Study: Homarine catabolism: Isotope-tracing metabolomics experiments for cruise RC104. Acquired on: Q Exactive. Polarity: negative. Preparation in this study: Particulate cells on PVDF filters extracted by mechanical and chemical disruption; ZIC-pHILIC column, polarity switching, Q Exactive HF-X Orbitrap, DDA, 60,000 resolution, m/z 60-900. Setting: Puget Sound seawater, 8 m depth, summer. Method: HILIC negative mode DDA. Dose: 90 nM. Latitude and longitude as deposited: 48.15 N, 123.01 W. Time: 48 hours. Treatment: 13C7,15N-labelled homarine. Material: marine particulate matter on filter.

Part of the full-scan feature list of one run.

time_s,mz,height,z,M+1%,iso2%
5,105.9881,1.1e5,-,-,-
5,169.9278,5.2e4,-,-,-
8,61.1150,1.0e5,-,-,-
8,94.9640,9.4e4,-,-,-
10,188.8967,6.3e4,-,-,-
11,61.0048,1.4e4,-,-,-
14,134.8649,1.4e4,-,-,-
15,61.0010,5.0e4,-,-,-
15,212.0181,3.5e4,-,-,-
15,294.1789,1.7e4,-,-,-
18,156.9954,1.4e4,-,-,-
24,212.1237,1.9e4,-,-,-
24,294.8823,1.6e4,-,-,-
26,121.0282,2.1e4,-,-,-
26,156.9953,1.5e4,-,-,-
27,61.1149,9.0e4,-,-,-
27,160.9484,1.9e4,-,-,-
28,212.8743,5.4e4,-,-,-
28,211.2789,5.4e4,-,-,-
28,212.0250,1.7e4,-,-,-
30,114.9005,1.7e4,-,-,-
31,147.0665,3.6e4,-,-,-
32,61.0008,1.0e5,-,-,-
32,171.0666,5.0e4,-,-,-
32,76.9867,4.1e4,-,-,-
32,212.0188,2.1e4,-,-,-
32,160.0506,1.5e4,-,-,-
33,182.9304,1.6e4,-,-,-
33,61.0040,1.4e4,-,-,-
34,61.9980,3.2e4,-,-,-
34,121.0282,2.2e4,-,-,-
37,313.9091,1.5e4,-,-,-
40,61.1150,7.8e4,-,-,-
40,416.8412,2.2e4,-,-,-
40,312.9012,1.4e4,-,-,-
41,61.0189,1.8e4,-,-,-
41,95.9844,1.7e4,-,-,-
42,204.9124,5.0e4,-,-,-
42,111.0551,4.9e4,-,-,-
44,107.0431,6.6e4,-,-,-
44,244.9053,4.1e4,-,-,-
44,93.0081,2.6e4,-,-,-
44,198.0778,1.8e4,-,-,-
44,172.0619,1.7e4,-,-,-
44,107.0367,1.4e4,-,-,-
45,117.9274,2.4e4,-,-,-
45,294.8824,1.6e4,-,-,-
46,84.0441,1.9e4,-,-,-
46,190.0725,1.6e4,-,-,-
46,107.9328,1.4e4,-,-,-
46,96.9869,1.3e4,-,-,-
49,212.1326,3.5e4,-,-,-
49,337.3302,1.4e4,-,-,-
50,95.9747,5.5e4,-,-,-
50,212.0254,1.7e4,-,-,-
51,440.8599,1.8e4,-,-,-
51,121.0282,1.8e4,-,-,-
53,80.0104,9.1e4,-,-,-
53,216.0766,1.3e4,-,-,-
54,61.0361,3.6e4,-,-,-
54,94.0285,1.5e4,-,-,-
54,162.0775,1.3e4,-,-,-
55,145.0508,1.0e5,-,-,-
55,136.0504,5.4e4,-,-,-
55,131.0351,4.9e4,-,-,-
55,163.0615,4.7e4,-,-,-
55,171.0666,4.0e4,-,-,-
55,157.0509,3.9e4,-,-,-
55,159.0666,3.1e4,-,-,-
55,175.0616,3.1e4,-,-,-
55,177.0772,2.6e4,-,-,-
55,90.0084,2.1e4,-,-,-
55,189.0773,1.9e4,-,-,-
55,161.0822,1.8e4,-,-,-
55,149.0458,1.7e4,-,-,-
55,61.0137,1.6e4,-,-,-
55,174.0774,1.5e4,-,-,-
55,138.0297,1.4e4,-,-,-
56,61.1149,9.2e4,-,-,-
58,400.8673,4.0e4,-,-,-
58,66.0085,2.4e4,-,-,-
58,350.8696,2.3e4,-,-,-
58,312.0109,1.9e4,-,-,-
59,310.8773,3.2e4,-,-,-
59,61.0143,1.4e4,-,-,-
61,212.8741,5.1e4,-,-,-
61,211.2787,5.0e4,-,-,-
61,172.9570,1.7e4,-,-,-
61,61.0164,1.5e4,-,-,-
62,294.9032,7.0e4,-,-,-
62,118.0034,3.3e4,-,-,-
62,74.0234,1.7e4,-,-,-
63,105.9881,2.5e4,-,-,-
67,334.8958,4.7e4,-,-,-
67,211.2793,4.5e4,-,-,-
67,273.9167,1.4e4,-,-,-
68,212.1238,2.0e4,-,-,-
68,250.0362,1.6e4,-,-,-
70,166.9564,6.6e4,-,-,-
70,61.0157,3.2e4,-,-,-
70,133.0314,2.6e4,-,-,-
71,190.8937,1.6e4,-,-,-
71,590.4445,1.3e4,-,-,-
72,173.0824,2.7e4,-,-,-
72,110.0428,1.5e4,-,-,-
74,133.0508,5.9e4,-,-,-
74,131.0351,5.3e4,-,-,-
74,118.0398,5.1e4,-,-,-
74,147.0665,4.9e4,-,-,-
74,157.0509,4.3e4,-,-,-
74,171.0666,3.8e4,-,-,-
74,144.0555,2.9e4,-,-,-
74,156.0556,1.9e4,-,-,-
74,149.0458,1.8e4,-,-,-
74,479.0692,1.7e4,-,-,-
74,119.0602,1.7e4,-,-,-
74,135.0552,1.6e4,-,-,-
74,198.0779,1.6e4,-,-,-
74,265.1572,1.6e4,-,-,-
74,133.0396,1.5e4,-,-,-
74,116.0241,1.5e4,-,-,-
74,119.0239,1.5e4,-,-,-
74,207.9442,1.4e4,-,-,-
75,165.0399,1.7e4,-,-,-
77,212.0171,3.8e4,-,-,-
77,297.1526,1.9e4,-,-,-
79,121.0282,2.5e4,-,-,-
80,426.9673,9.8e4,-,-,-
80,265.1476,4.0e4,-,-,-
80,312.9726,2.1e4,-,-,-
80,268.9828,1.9e4,-,-,-
80,415.0568,1.6e4,-,-,-
80,424.9697,1.5e4,-,-,-
82,362.9694,4.8e4,-,-,-
82,96.9835,1.6e4,-,-,-
82,344.2309,1.6e4,-,-,-
83,351.0444,8.9e4,-,-,-
83,105.9347,3.7e4,-,-,-
83,429.0724,2.3e4,-,-,-
83,401.0270,2.0e4,-,-,-
83,417.0218,2.0e4,-,-,-
83,481.0341,1.5e4,-,-,-
84,214.0807,1.2e5,-,-,-
84,315.0635,3.3e4,-,-,-
84,253.2170,2.6e4,-,-,-
84,209.0847,2.1e4,-,-,-
84,337.0146,1.7e4,-,-,-
84,146.0349,1.6e4,-,-,-
84,113.0344,1.5e4,-,-,-
84,474.2852,1.4e4,-,-,-
84,279.1270,1.4e4,-,-,-
86,227.2010,1.1e5,1,18,-
86,315.1964,7.6e4,1,29,-
86,301.0477,5.5e4,-,-,-
86,236.0957,4.1e4,-,-,-
86,318.9794,3.5e4,-,-,-
86,287.0322,2.8e4,-,-,-
86,353.0096,2.7e4,-,-,-
87,329.1755,5.0e4,1,29,-
87,237.0351,4.1e4,-,-,-
87,389.1814,3.1e4,-,-,-
87,273.0025,1.9e4,-,-,-
87,245.1907,1.5e4,-,-,-
87,255.0692,1.4e4,-,-,-
88,195.0688,4.5e4,-,-,-
88,249.1856,4.2e4,-,-,-
88,343.2274,4.1e4,-,-,-
88,61.0364,3.2e4,-,-,-
88,365.0601,2.6e4,-,-,-
88,134.8649,1.5e4,-,-,-
88,465.0391,1.4e4,-,-,-
88,223.1698,1.3e4,-,-,-
89,61.0168,6.8e4,-,-,-
89,227.1799,5.9e4,-,-,-
89,243.1750,5.1e4,-,-,-
89,337.2382,4.6e4,1,32,-
89,225.1854,4.6e4,-,-,-
89,132.8667,3.7e4,-,-,-
89,213.1852,3.4e4,-,-,-
89,311.2226,3.0e4,-,-,-
89,299.2014,3.0e4,-,-,-
89,228.5900,1.5e4,-,-,-
89,317.1392,1.4e4,-,-,-
91,61.1148,9.8e4,-,-,-
91,123.9008,6.8e4,-,-,-
91,205.1229,3.6e4,-,-,-
91,233.1543,2.3e4,-,-,-
91,271.2277,2.2e4,-,-,-
91,665.3021,2.1e4,-,-,-
91,259.1912,1.7e4,-,-,-
91,173.1327,1.6e4,-,-,-
91,207.1382,1.5e4,-,-,-
91,121.0395,1.4e4,-,-,-
92,219.0853,1.1e5,2,28,-
92,162.9814,9.2e4,-,-,-
92,335.2224,5.4e4,-,-,-
92,273.1857,5.4e4,-,-,-
92,125.8990,3.2e4,-,-,-
92,118.9913,3.0e4,-,-,-
92,292.1917,2.9e4,-,-,-
